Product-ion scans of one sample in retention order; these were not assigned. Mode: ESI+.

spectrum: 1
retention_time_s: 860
mz: [406.167,411.585,423.920,432.185,433.165,444.340,458.184,459.251,459.972,470.320,471.262,472.262,473.296,485.976,488.330,489.417,508.278,514.425,531.519,532.188,533.352,534.398,536.193,537.430,554.170,567.000,580.583]
intensity: [0.05,0.04,0.04,1.00,0.14,0.04,0.23,0.20,0.13,0.11,0.08,0.21,0.05,0.22,0.08,0.05,0.17,0.09,0.08,0.67,0.12,0.04,0.15,0.06,0.07,0.06,0.06]

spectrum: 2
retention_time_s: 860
mz: [410.053,431.058,432.212,433.132,434.155,444.240,458.328,460.188,461.417,470.206,471.284,472.292,474.214,485.250,486.097,486.866,488.235,506.191,508.351,509.264,520.583,524.250,532.216,533.248,534.112,537.492,548.202,569.668]
intensity: [0.08,0.25,1.00,0.26,0.15,0.06,0.25,0.16,0.07,0.23,0.08,0.29,0.07,0.05,0.25,0.19,0.45,0.13,0.32,0.23,0.13,0.10,0.93,0.33,0.08,0.06,0.14,0.13]

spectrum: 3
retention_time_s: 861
mz: [411.157,423.667,426.251,431.377,432.193,433.367,436.418,439.509,444.292,445.179,458.232,459.501,460.281,464.584,470.242,472.505,484.805,485.570,486.341,488.221,489.172,508.146,514.540,516.086,532.231,533.221,534.101,536.327]
intensity: [0.10,0.08,0.04,0.12,1.00,0.22,0.04,0.05,0.09,0.08,0.25,0.10,0.21,0.11,0.09,0.15,0.06,0.06,0.29,0.41,0.23,0.28,0.11,0.05,0.32,0.17,0.06,0.22]

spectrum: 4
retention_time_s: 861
mz: [406.335,408.001,410.083,423.750,431.299,432.227,433.261,434.343,453.083,458.056,460.263,470.277,472.125,474.240,480.280,486.220,487.528,488.137,489.270,508.087,514.474,532.266,533.323,536.411,537.446,547.222,552.753,584.750]
intensity: [0.10,0.16,0.08,0.07,0.09,1.00,0.14,0.18,0.08,0.27,0.14,0.09,0.08,0.07,0.09,0.26,0.07,0.21,0.12,0.20,0.12,0.56,0.26,0.09,0.11,0.08,0.08,0.09]

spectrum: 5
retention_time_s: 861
mz: [409.752,410.753,431.504,432.213,433.427,444.235,449.096,457.982,458.917,459.919,460.423,470.272,472.199,486.247,488.247,489.252,508.095,509.159,514.234,515.585,532.367,533.314,534.170,536.517,537.249,564.083,575.244,584.500]
intensity: [0.08,0.13,0.20,1.00,0.17,0.19,0.15,0.14,0.06,0.13,0.06,0.23,0.07,0.35,0.41,0.09,0.27,0.12,0.18,0.16,0.49,0.22,0.13,0.16,0.07,0.07,0.08,0.08]

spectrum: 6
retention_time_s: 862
mz: [431.175,432.224,433.301,437.516,444.284,446.083,455.003,457.797,458.303,460.210,462.271,470.304,471.236,472.317,473.284,486.247,487.362,488.162,489.349,490.417,500.587,506.265,508.205,531.175,532.256,533.338,536.482,568.417]
intensity: [0.07,1.00,0.37,0.09,0.14,0.08,0.07,0.07,0.24,0.24,0.06,0.22,0.08,0.45,0.19,0.25,0.19,0.33,0.07,0.08,0.07,0.06,0.50,0.10,0.46,0.10,0.12,0.08]

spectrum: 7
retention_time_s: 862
mz: [409.750,413.334,432.231,433.163,444.280,448.013,458.169,460.279,461.242,469.336,470.326,472.360,475.462,484.345,486.195,487.395,488.335,489.105,498.251,499.833,508.328,509.345,532.148,533.152,537.329,538.575,572.001,578.167]
intensity: [0.06,0.05,1.00,0.23,0.11,0.10,0.35,0.08,0.07,0.05,0.11,0.06,0.06,0.07,0.24,0.09,0.34,0.09,0.08,0.05,0.27,0.06,0.37,0.18,0.14,0.05,0.06,0.04]

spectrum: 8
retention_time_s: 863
mz: [431.188,432.150,433.179,434.397,444.221,457.085,458.373,459.419,460.178,461.335,470.288,472.169,473.353,486.235,487.276,488.260,489.301,508.450,509.166,510.427,514.404,523.334,531.286,532.287,533.256,534.289,536.386,540.585]
intensity: [0.09,1.00,0.20,0.06,0.14,0.06,0.10,0.11,0.11,0.11,0.15,0.19,0.08,0.24,0.10,0.49,0.16,0.26,0.07,0.10,0.09,0.18,0.12,0.79,0.22,0.08,0.13,0.07]

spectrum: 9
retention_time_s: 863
mz: [432.229,433.176,434.196,440.500,441.001,444.408,457.450,458.249,459.285,460.418,470.361,471.199,472.325,476.834,486.222,488.344,489.484,490.267,507.110,508.340,510.479,514.391,525.217,531.167,532.257,536.553]
intensity: [1.00,0.08,0.11,0.04,0.06,0.09,0.04,0.15,0.07,0.13,0.07,0.10,0.07,0.05,0.13,0.12,0.12,0.06,0.07,0.13,0.07,0.05,0.05,0.05,0.41,0.05]

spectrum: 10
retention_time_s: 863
mz: [405.418,429.583,432.177,433.154,434.417,444.253,447.500,448.250,458.293,460.213,470.071,470.571,472.416,473.279,479.086,481.086,486.340,487.295,488.124,489.315,508.261,510.501,514.223,531.440,532.251,533.347,536.303,580.334]
intensity: [0.04,0.04,1.00,0.22,0.07,0.04,0.10,0.06,0.31,0.19,0.06,0.19,0.11,0.08,0.05,0.05,0.29,0.09,0.26,0.07,0.24,0.04,0.14,0.07,0.54,0.06,0.15,0.06]

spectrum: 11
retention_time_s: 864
mz: [431.061,432.141,433.229,444.228,445.169,448.136,456.004,457.254,458.175,460.381,470.349,472.220,474.250,486.241,487.375,488.253,499.083,508.427,514.373,520.667,522.418,531.305,532.289,533.221,536.320,541.168,553.000,554.333]
intensity: [0.13,1.00,0.27,0.10,0.07,0.06,0.17,0.15,0.36,0.20,0.11,0.34,0.12,0.25,0.21,0.37,0.11,0.23,0.05,0.07,0.08,0.20,1.00,0.37,0.21,0.24,0.08,0.07]

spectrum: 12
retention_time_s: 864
mz: [431.018,432.194,433.079,435.251,444.367,458.299,460.257,461.918,464.417,470.231,471.282,472.363,473.215,486.332,488.331,495.417,504.344,507.167,508.153,509.564,510.502,531.211,532.225,533.187,534.398,535.766,562.598,569.361]
intensity: [0.05,1.00,0.16,0.14,0.20,0.34,0.26,0.05,0.04,0.22,0.08,0.21,0.10,0.40,0.42,0.07,0.11,0.05,0.09,0.08,0.05,0.08,0.43,0.10,0.10,0.08,0.07,0.14]

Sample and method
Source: Mus musculus
Acquired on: TSQ Altis
Study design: The study examines how microglia shape brain lipid metabolism in Alzheimer's disease, using 5xFAD mice with pharmacological (PLX5622) or genetic (FIRE) microglial depletion, plus human postmortem brain. Shotgun lipidomics compares lipid classes such as BMP, LPC and LPE across these groups.
Preparation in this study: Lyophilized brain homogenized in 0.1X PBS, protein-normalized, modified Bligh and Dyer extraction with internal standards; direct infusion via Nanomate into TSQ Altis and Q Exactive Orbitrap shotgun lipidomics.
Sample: treatment: control diet (OpenStandard Diet); material: cerebrum (brain); chromatography: None (Direct infusion); sample source: Cerebrum
Study: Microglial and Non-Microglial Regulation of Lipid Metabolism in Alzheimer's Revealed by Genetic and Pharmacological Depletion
